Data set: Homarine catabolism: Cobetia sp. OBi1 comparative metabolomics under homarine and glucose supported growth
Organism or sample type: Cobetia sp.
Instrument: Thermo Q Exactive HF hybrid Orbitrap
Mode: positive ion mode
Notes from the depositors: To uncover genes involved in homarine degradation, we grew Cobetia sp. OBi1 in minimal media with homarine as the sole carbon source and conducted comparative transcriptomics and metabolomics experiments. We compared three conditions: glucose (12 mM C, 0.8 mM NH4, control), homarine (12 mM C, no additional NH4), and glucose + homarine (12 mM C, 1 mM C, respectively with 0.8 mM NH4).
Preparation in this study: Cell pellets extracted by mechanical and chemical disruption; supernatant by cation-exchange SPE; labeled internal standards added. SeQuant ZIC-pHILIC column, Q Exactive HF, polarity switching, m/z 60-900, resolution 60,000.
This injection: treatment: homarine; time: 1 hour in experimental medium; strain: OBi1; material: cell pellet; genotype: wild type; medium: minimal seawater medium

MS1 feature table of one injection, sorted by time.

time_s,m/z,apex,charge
1214,150.091,8.0e3,-
1215,140.017,7.6e3,-
1218,167.068,9.6e3,-
1218,402.883,8.5e3,-
1219,167.107,8.4e3,-
1222,296.918,8.9e3,-
1222,165.063,8.3e3,-
1223,139.058,1.5e4,-
1224,437.926,9.1e3,-
1224,111.081,8.3e3,-
1224,364.881,8.2e3,-
1224,223.987,7.7e3,-
1224,102.075,7.6e3,-
1225,99.092,8.1e3,-
1225,180.895,8.0e3,-
1230,392.288,7.6e3,-
1232,143.082,4.3e4,-
1232,116.144,9.6e3,-
1234,95.044,7.5e3,-
1237,245.132,1.2e4,-
1237,198.944,7.8e3,-
1237,159.157,7.5e3,-
1238,282.030,3.0e4,-
1238,106.066,9.8e3,-
1238,97.051,9.3e3,-
1239,120.081,9.4e3,-
1240,73.085,9.2e3,-
1243,453.881,8.6e3,-
1245,195.975,8.7e3,-
1247,277.098,7.5e3,-
1253,179.035,7.9e3,-
1260,124.041,7.3e4,-
1260,399.891,7.5e3,-
1262,220.932,7.7e3,-
1263,429.016,7.8e3,-
1264,178.058,7.8e3,-
1264,98.985,7.7e3,-
1267,181.997,7.5e3,-
1270,140.017,7.7e3,-
1274,112.040,7.5e3,-
1278,453.881,1.0e4,-
1278,335.945,8.5e3,-
1278,94.546,7.9e3,-
1279,143.082,7.2e4,-
1279,181.939,8.6e3,-
1279,80.948,8.4e3,-
1279,468.855,8.0e3,-
1279,115.076,7.5e3,-
1280,106.066,9.6e3,-
1281,240.143,7.6e3,-
1282,76.040,8.7e3,-
1286,336.860,7.9e3,-
1287,97.051,8.2e3,-
1289,99.067,8.9e3,-
1293,80.948,1.3e4,-
1293,158.986,1.2e4,-
1293,296.927,7.9e3,-
1293,220.932,7.8e3,-
1293,130.061,7.6e3,-
1296,233.968,8.7e3,-
1296,181.939,8.7e3,-
1299,277.098,8.3e3,-
1303,223.097,5.9e4,-
1303,284.927,7.8e3,-
1313,155.107,7.6e3,-
1315,179.061,7.8e3,-
